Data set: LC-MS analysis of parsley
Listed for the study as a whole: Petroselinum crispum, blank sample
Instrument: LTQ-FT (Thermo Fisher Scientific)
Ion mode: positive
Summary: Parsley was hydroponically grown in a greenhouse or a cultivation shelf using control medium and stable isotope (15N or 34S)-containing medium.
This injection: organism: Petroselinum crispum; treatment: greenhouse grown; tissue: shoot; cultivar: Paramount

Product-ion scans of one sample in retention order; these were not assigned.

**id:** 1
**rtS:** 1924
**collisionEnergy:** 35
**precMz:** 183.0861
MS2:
68.9300 = 3
110.9745 = 3
128.9703 = 10
141.9700 = 8
147.0294 = 54
165.0298 = 100

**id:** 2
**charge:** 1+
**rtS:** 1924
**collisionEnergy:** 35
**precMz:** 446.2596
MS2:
164.9802 = 3
239.0667 = 100

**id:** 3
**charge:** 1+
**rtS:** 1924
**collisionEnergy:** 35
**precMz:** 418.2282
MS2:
239.1971 = 100
400.0399 = 7
400.8755 = 18

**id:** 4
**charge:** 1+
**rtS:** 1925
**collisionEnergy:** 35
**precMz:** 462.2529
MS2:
283.1447 = 100
444.9823 = 4

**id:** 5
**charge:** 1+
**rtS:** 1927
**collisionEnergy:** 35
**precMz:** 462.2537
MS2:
283.1429 = 100
444.9768 = 4

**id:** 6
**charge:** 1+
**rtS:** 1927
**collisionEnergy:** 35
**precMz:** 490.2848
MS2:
177.0847 = 3
283.1251 = 100

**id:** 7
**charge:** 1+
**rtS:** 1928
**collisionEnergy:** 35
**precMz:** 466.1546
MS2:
295.1480 = 3
305.1445 = 100
347.2058 = 2
363.2998 = 4

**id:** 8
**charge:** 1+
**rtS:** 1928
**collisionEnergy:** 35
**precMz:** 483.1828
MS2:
204.0809 = 4
221.1250 = 5
234.0008 = 4
245.9854 = 6
262.0595 = 16
263.0902 = 22
280.0792 = 100
319.1477 = 5
320.2000 = 6
321.2439 = 38
363.4369 = 4
446.1288 = 8
464.0822 = 11
465.2202 = 21

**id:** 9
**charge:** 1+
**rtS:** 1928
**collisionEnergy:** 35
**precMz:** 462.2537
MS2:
283.2151 = 56
284.1508 = 100
445.3270 = 5
446.0966 = 6

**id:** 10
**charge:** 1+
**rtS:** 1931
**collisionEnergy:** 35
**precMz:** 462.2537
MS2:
283.1295 = 100
444.9525 = 4

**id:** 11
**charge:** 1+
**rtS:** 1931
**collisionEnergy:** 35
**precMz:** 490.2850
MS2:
177.0395 = 3
283.1675 = 100

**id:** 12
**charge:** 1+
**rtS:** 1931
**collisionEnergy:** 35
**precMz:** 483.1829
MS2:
204.1472 = 5
245.1353 = 4
247.1913 = 5
262.0786 = 12
263.1786 = 25
280.0959 = 100
292.3378 = 4
307.8503 = 4
320.0755 = 5
321.2747 = 62
332.7413 = 5
411.2189 = 5
438.2370 = 5
464.8895 = 35

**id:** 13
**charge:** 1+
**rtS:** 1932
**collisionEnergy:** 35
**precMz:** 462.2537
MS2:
283.1479 = 58
284.1556 = 100
445.0868 = 2
445.9456 = 5

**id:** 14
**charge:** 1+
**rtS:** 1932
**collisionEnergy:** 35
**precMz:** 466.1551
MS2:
154.9493 = 5
258.2694 = 3
258.9640 = 6
284.2761 = 3
285.1570 = 2
286.2042 = 5
294.8118 = 10
305.1912 = 100
312.1851 = 2
334.1256 = 2
448.0483 = 2

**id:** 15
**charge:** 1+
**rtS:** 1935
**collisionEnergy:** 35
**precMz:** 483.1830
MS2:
165.9427 = 5
202.9590 = 5
204.0328 = 2
221.0364 = 4
245.2174 = 6
246.1713 = 9
262.2102 = 14
263.1734 = 15
280.1436 = 100
321.0939 = 59
344.8577 = 2
363.1387 = 3
396.1075 = 2
465.1035 = 19

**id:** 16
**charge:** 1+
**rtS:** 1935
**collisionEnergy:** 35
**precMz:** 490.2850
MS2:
177.0875 = 3
283.1530 = 100

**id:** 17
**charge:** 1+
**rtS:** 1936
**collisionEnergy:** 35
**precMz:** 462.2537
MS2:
283.1465 = 54
284.1738 = 100
445.4662 = 3
446.0681 = 4

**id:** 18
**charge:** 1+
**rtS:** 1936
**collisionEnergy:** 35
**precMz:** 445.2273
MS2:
196.9779 = 7
212.2342 = 7
281.0910 = 12
282.2493 = 8
283.3245 = 13
288.1795 = 11
298.8015 = 18
316.1210 = 100
347.2122 = 15
370.3544 = 7
399.4503 = 13
401.3422 = 21
408.7646 = 8
427.1421 = 24

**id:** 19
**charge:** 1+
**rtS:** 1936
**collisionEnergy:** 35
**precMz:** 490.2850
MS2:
177.0856 = 3
178.0563 = 2
283.1627 = 73
284.2052 = 100

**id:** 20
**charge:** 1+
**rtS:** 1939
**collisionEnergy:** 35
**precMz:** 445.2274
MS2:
170.1204 = 5
175.1977 = 7
282.1737 = 9
283.2137 = 22
297.2964 = 11
300.1494 = 9
316.1779 = 100
327.3289 = 6
335.3668 = 15
358.2304 = 7
370.0586 = 12
416.9036 = 7
424.4827 = 7
427.2920 = 45

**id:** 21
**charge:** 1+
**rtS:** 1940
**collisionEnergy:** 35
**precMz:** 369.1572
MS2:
128.9007 = 11
161.0871 = 15
189.0610 = 53
203.0555 = 27
207.2375 = 26
233.1359 = 11
252.0190 = 19
278.8222 = 13
297.8121 = 17
327.1326 = 13
337.0059 = 86
340.2292 = 16
351.0782 = 100
360.0943 = 11

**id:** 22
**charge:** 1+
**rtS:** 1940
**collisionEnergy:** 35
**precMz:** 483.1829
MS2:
204.8326 = 11
245.7200 = 7
263.0812 = 21
264.0753 = 15
280.1039 = 36
281.1989 = 100
317.1163 = 6
321.1273 = 39
322.1664 = 42
323.3219 = 7
371.7606 = 11
403.0299 = 7
448.3654 = 6
466.1853 = 32

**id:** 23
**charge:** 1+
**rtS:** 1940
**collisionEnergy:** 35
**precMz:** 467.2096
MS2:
305.2054 = 100
306.2634 = 7

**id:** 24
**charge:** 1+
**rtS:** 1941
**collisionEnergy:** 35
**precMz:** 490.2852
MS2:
177.0271 = 3
283.1448 = 82
284.1963 = 100

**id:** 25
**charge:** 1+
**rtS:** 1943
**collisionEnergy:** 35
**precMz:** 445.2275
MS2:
170.0662 = 26
265.1226 = 29
282.3144 = 24
283.2591 = 91
311.1118 = 28
316.1497 = 100
317.1371 = 31
332.3069 = 43
358.8615 = 67
360.3969 = 27
379.1054 = 22
400.8876 = 43
427.1912 = 33
435.1874 = 40

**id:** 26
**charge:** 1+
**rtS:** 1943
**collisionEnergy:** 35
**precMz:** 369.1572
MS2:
138.0521 = 15
189.2432 = 13
207.1524 = 25
209.0119 = 14
280.2178 = 15
302.7336 = 21
325.2639 = 22
326.2782 = 13
327.2434 = 23
333.2638 = 32
337.0004 = 44
339.3750 = 27
351.0269 = 100
351.9143 = 29

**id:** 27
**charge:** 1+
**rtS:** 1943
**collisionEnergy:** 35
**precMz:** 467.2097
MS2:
305.2170 = 100
306.1854 = 8

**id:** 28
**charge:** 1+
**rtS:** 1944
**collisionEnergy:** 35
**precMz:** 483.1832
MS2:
200.1176 = 7
220.9103 = 6
247.2248 = 6
263.0315 = 14
264.2143 = 6
280.1960 = 34
281.1912 = 39
308.1844 = 12
321.1068 = 40
322.2289 = 100
367.4483 = 6
402.7335 = 8
466.2020 = 35
474.7884 = 16

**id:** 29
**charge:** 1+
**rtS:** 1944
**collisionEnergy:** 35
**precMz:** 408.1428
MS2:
176.0757 = 5
186.0132 = 2
261.1793 = 7
262.1496 = 7
279.1395 = 100
390.1628 = 2

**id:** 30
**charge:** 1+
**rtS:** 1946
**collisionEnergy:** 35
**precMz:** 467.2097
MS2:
305.1844 = 100
306.2986 = 7
